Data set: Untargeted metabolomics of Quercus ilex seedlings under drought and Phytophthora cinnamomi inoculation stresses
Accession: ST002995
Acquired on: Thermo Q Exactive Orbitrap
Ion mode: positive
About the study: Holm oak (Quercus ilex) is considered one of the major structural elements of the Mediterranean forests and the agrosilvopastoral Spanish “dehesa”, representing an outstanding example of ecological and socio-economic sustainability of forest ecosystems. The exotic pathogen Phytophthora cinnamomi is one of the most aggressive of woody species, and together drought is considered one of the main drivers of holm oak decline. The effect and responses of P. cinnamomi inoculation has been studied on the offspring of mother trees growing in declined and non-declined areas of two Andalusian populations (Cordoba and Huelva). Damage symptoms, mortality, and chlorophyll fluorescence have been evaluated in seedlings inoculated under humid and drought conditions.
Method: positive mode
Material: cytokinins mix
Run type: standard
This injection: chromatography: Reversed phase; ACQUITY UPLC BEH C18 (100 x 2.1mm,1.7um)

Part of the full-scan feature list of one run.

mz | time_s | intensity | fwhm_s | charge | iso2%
163.9558 | 264 | 1.8e5 | 28 | - | -
196.0115 | 264 | 1.6e5 | 18 | - | -
213.1594 | 264 | 1.5e5 | 40 | - | -
164.0339 | 264 | 1.3e5 | 8 | - | -
157.0467 | 264 | 1.1e5 | 7 | - | -
139.0388 | 264 | 1.0e5 | 8 | - | -
182.9364 | 265 | 1.6e5 | 92 | - | -
173.9612 | 265 | 1.4e5 | 8 | - | -
245.0628 | 266 | 3.2e5 | 40 | - | -
199.1259 | 266 | 2.3e5 | 50 | - | -
125.0707 | 266 | 1.4e5 | 41 | - | -
116.9900 | 266 | 1.3e5 | 23 | - | -
159.0650 | 266 | 1.3e5 | 19 | - | -
135.0438 | 267 | 1.8e5 | 144 | - | -
371.1007 | 267 | 1.3e5 | 32 | - | -
234.1345 | 268 | 4.1e5 | 4 | - | -
128.9505 | 268 | 1.3e5 | 13 | - | -
127.0751 | 268 | 4.3e5 | 15 | - | -
153.0544 | 269 | 4.3e5 | 11 | - | -
245.1281 | 269 | 1.8e5 | 108 | - | -
151.0074 | 269 | 1.7e5 | 7 | - | -
196.0119 | 269 | 1.6e5 | 15 | - | -
324.2165 | 269 | 1.6e5 | 30 | - | -
311.9358 | 269 | 1.3e5 | 18 | - | -
130.0497 | 269 | 1.2e5 | 19 | - | -
348.8567 | 269 | 1.1e5 | 8 | - | -
127.0750 | 271 | 3.6e5 | 4 | - | -
165.0911 | 271 | 1.7e5 | 108 | - | -
216.0875 | 271 | 1.7e5 | 11 | - | -
155.0672 | 271 | 1.2e5 | 13 | - | -
103.1309 | 271 | 1.2e5 | 11 | - | -
138.0911 | 272 | 1.1e5 | 11 | - | -
207.0988 | 273 | 6.8e5 | 3 | - | -
185.1171 | 273 | 5.5e5 | 4 | - | -
167.1064 | 273 | 5.4e5 | 5 | - | -
121.1010 | 273 | 1.8e5 | 39 | - | -
107.0853 | 273 | 1.7e5 | 23 | - | -
331.2085 | 273 | 1.4e5 | 14 | - | -
157.0468 | 273 | 1.2e5 | 15 | - | -
261.1847 | 273 | 1.2e5 | 7 | - | -
138.0171 | 273 | 1.1e5 | 7 | - | -
76.0391 | 273 | 1.1e5 | 11 | - | -
149.0183 | 273 | 1.1e5 | 6 | - | -
240.1074 | 275 | 2.1e5 | 54 | - | -
157.9739 | 275 | 1.4e5 | 21 | - | -
134.9941 | 276 | 5.2e5 | 247 | - | -
127.0751 | 276 | 3.6e5 | 11 | - | -
128.1068 | 276 | 3.2e5 | 41 | - | -
87.9602 | 276 | 3.0e5 | 309 | - | -
105.9638 | 276 | 1.1e5 | 7 | - | -
126.9812 | 276 | 1.3e5 | 20 | - | -
158.0810 | 276 | 1.3e5 | 28 | - | -
162.9585 | 277 | 1.4e5 | 32 | - | -
184.1117 | 277 | 1.3e5 | 6 | - | -
251.9242 | 277 | 1.1e5 | 15 | - | -
105.0728 | 278 | 1.9e5 | 92 | - | -
227.9558 | 278 | 1.5e5 | 60 | - | -
271.1148 | 278 | 1.3e5 | 8 | - | -
107.0521 | 278 | 1.1e5 | 11 | - | -
163.9835 | 279 | 3.2e5 | 24 | - | -
137.9927 | 279 | 2.3e5 | 221 | - | -
116.9900 | 279 | 1.7e5 | 17 | - | -
98.9873 | 279 | 1.5e5 | 16 | - | -
118.9832 | 279 | 1.4e5 | 19 | - | -
163.1114 | 279 | 1.4e5 | 19 | - | -
149.0180 | 279 | 1.3e5 | 6 | - | -
304.9288 | 279 | 1.2e5 | 5 | - | -
324.1589 | 279 | 1.2e5 | 6 | - | -
164.0339 | 279 | 1.2e5 | 7 | - | -
97.0395 | 280 | 1.6e5 | 26 | - | -
84.0442 | 280 | 1.1e5 | 15 | - | -
393.2088 | 281 | 9.9e5 | 4 | - | -
371.2270 | 281 | 5.3e5 | 3 | - | -
402.2327 | 281 | 3.8e5 | 3 | - | -
222.1122 | 281 | 1.7e5 | 116 | - | -
187.0963 | 281 | 1.2e5 | 11 | - | -
259.1470 | 281 | 1.0e5 | 7 | - | -
155.0702 | 282 | 1.9e5 | 24 | - | -
173.9811 | 282 | 1.9e5 | 10 | - | -
201.1483 | 282 | 1.6e5 | 34 | - | -
196.0118 | 282 | 1.6e5 | 7 | - | -
113.0959 | 282 | 1.4e5 | 17 | - | -
144.1381 | 282 | 1.2e5 | 15 | - | -
151.0751 | 283 | 1.9e5 | 384 | - | -
98.9872 | 283 | 1.4e5 | 6 | - | -
128.0191 | 283 | 1.2e5 | 7 | - | -
283.1748 | 283 | 1.2e5 | 12 | - | -
210.0969 | 283 | 1.1e5 | 8 | - | -
129.0908 | 284 | 5.1e5 | 6 | - | -
367.2686 | 284 | 1.0e5 | 7 | - | -
136.0754 | 285 | 2.0e5 | 59 | - | -
107.0490 | 285 | 1.4e5 | 24 | - | -
208.0111 | 285 | 1.1e5 | 7 | - | -
251.9242 | 285 | 1.1e5 | 6 | - | -
343.3385 | 285 | 1.4e5 | 7 | - | -
136.0616 | 285 | 1.3e5 | 14 | - | -
164.9900 | 285 | 1.2e5 | 20 | - | -
105.9637 | 285 | 1.2e5 | 7 | - | -
127.0750 | 287 | 4.1e5 | 5 | - | -
163.1114 | 287 | 1.3e5 | 11 | - | -
271.9088 | 287 | 1.2e5 | 11 | - | -
120.0442 | 288 | 1.3e5 | 7 | - | -
187.0964 | 288 | 1.1e5 | 11 | - | -
151.9696 | 288 | 9.6e4 | 6 | - | -
95.0853 | 289 | 1.9e5 | 108 | - | -
218.0232 | 289 | 1.4e5 | 40 | - | -
218.9842 | 289 | 1.4e5 | 53 | - | -
240.9251 | 289 | 1.3e5 | 23 | - | -
334.2218 | 289 | 2.3e5 | 6 | - | -
139.9877 | 289 | 1.7e5 | 41 | - | -
160.0127 | 289 | 1.4e5 | 28 | - | -
371.1006 | 289 | 1.2e5 | 5 | - | -
257.9587 | 290 | 1.3e5 | 33 | - | -
213.1845 | 290 | 1.3e5 | 28 | - | -
149.0179 | 290 | 1.3e5 | 11 | - | -
196.0907 | 291 | 1.7e5 | 50 | - | -
196.0109 | 291 | 1.5e5 | 32 | - | -
199.0107 | 292 | 1.3e5 | 6 | - | -
201.1483 | 292 | 1.1e5 | 6 | - | -
149.0181 | 293 | 1.3e5 | 11 | - | -
331.2086 | 293 | 1.3e5 | 11 | - | -
107.0013 | 293 | 1.2e5 | 12 | - | -
239.0886 | 294 | 4.6e5 | 4 | - | -
155.0694 | 294 | 1.6e5 | 16 | - | -
137.0656 | 294 | 1.2e5 | 10 | - | -
163.9706 | 295 | 3.0e5 | 26 | - | -
109.0646 | 295 | 2.8e5 | 235 | - | -
197.1533 | 295 | 1.4e5 | 15 | - | -
118.9671 | 295 | 1.3e5 | 12 | - | -
271.1147 | 295 | 1.2e5 | 6 | - | -
437.2350 | 296 | 8.2e5 | 3 | - | -
127.0751 | 296 | 3.8e5 | 18 | - | -
128.9824 | 296 | 1.8e5 | 100 | - | -
126.9812 | 296 | 1.3e5 | 61 | - | -
311.9357 | 297 | 1.3e5 | 17 | - | -
133.0646 | 297 | 1.2e5 | 8 | - | -
153.0544 | 298 | 3.9e5 | 16 | - | -
173.9812 | 298 | 1.7e5 | 7 | - | -
152.0703 | 298 | 1.4e5 | 51 | - | -
183.0861 | 298 | 1.3e5 | 6 | - | -
188.0001 | 298 | 1.2e5 | 30 | - | -
135.1165 | 298 | 1.2e5 | 5 | - | -
166.0612 | 298 | 1.2e5 | 11 | - | -
157.9738 | 298 | 9.9e4 | 6 | - | -
149.0230 | 298 | 4.7e5 | 12 | - | -
88.0836 | 298 | 3.8e5 | 135 | - | -
183.0621 | 298 | 2.0e5 | 16 | - | -
116.9894 | 298 | 1.8e5 | 30 | - | -
98.9873 | 298 | 1.4e5 | 11 | - | -
118.9832 | 298 | 1.3e5 | 8 | - | -
188.1278 | 299 | 9.8e5 | 5 | - | -
142.1225 | 299 | 2.5e5 | 3 | - | -
343.3386 | 299 | 1.2e5 | 30 | - | -
107.0490 | 299 | 1.2e5 | 8 | - | -
136.9308 | 299 | 1.2e5 | 6 | - | -
275.0732 | 299 | 1.1e5 | 6 | - | -
170.1172 | 300 | 1.3e6 | 4 | - | -
210.1096 | 300 | 9.8e5 | 4 | - | -
137.0293 | 300 | 1.1e5 | 9 | - | -
135.0802 | 301 | 1.8e5 | 268 | - | -
226.1409 | 302 | 8.9e5 | 5 | - | -
217.1907 | 302 | 5.5e5 | 6 | - | -
153.0544 | 302 | 3.8e5 | 10 | - | -
210.0888 | 302 | 2.4e5 | 5 | - | -
249.2167 | 302 | 1.8e5 | 4 | - | -
264.1439 | 302 | 1.9e5 | 7 | - | -
213.1594 | 302 | 1.3e5 | 14 | - | -
159.0650 | 303 | 6.1e5 | 11 | - | -
153.0424 | 303 | 1.3e5 | 6 | - | -
181.0284 | 304 | 1.4e6 | 335 | - | -
147.0650 | 304 | 1.4e5 | 32 | - | -
153.0699 | 304 | 1.2e5 | 5 | - | -
75.0996 | 304 | 1.0e5 | 10 | - | -
181.0017 | 305 | 3.2e5 | 395 | - | -
136.0735 | 305 | 1.9e5 | 77 | - | -
261.1846 | 305 | 1.5e5 | 41 | - | -
124.0755 | 305 | 1.5e5 | 122 | - | -
136.0617 | 305 | 1.4e5 | 15 | - | -
144.1381 | 305 | 1.3e5 | 19 | - | -
311.9357 | 305 | 1.2e5 | 7 | - | -
147.0501 | 305 | 1.1e5 | 6 | - | -
113.0959 | 305 | 1.1e5 | 6 | - | -
241.0679 | 306 | 8.2e5 | 10 | - | -
247.9739 | 306 | 8.0e5 | 245 | - | -
236.1125 | 306 | 5.0e5 | 10 | - | -
149.0230 | 306 | 4.9e5 | 19 | - | -
217.0317 | 306 | 1.7e5 | 261 | - | -
269.2470 | 306 | 1.1e5 | 11 | - | -
164.9901 | 306 | 1.5e5 | 45 | - | -
208.0111 | 306 | 1.2e5 | 13 | - | -
120.0554 | 306 | 1.0e5 | 7 | - | -
163.9836 | 307 | 3.1e5 | 39 | - | -
196.0121 | 307 | 1.8e5 | 30 | - | -
118.9832 | 307 | 1.4e5 | 6 | - | -
155.0672 | 307 | 1.3e5 | 5 | - | -
202.9399 | 307 | 1.2e5 | 19 | - | -
331.2087 | 307 | 1.2e5 | 28 | - | -
84.0442 | 307 | 1.1e5 | 10 | - | -
161.0090 | 308 | 1.3e5 | 48 | - | -
152.0704 | 308 | 1.3e5 | 7 | - | -
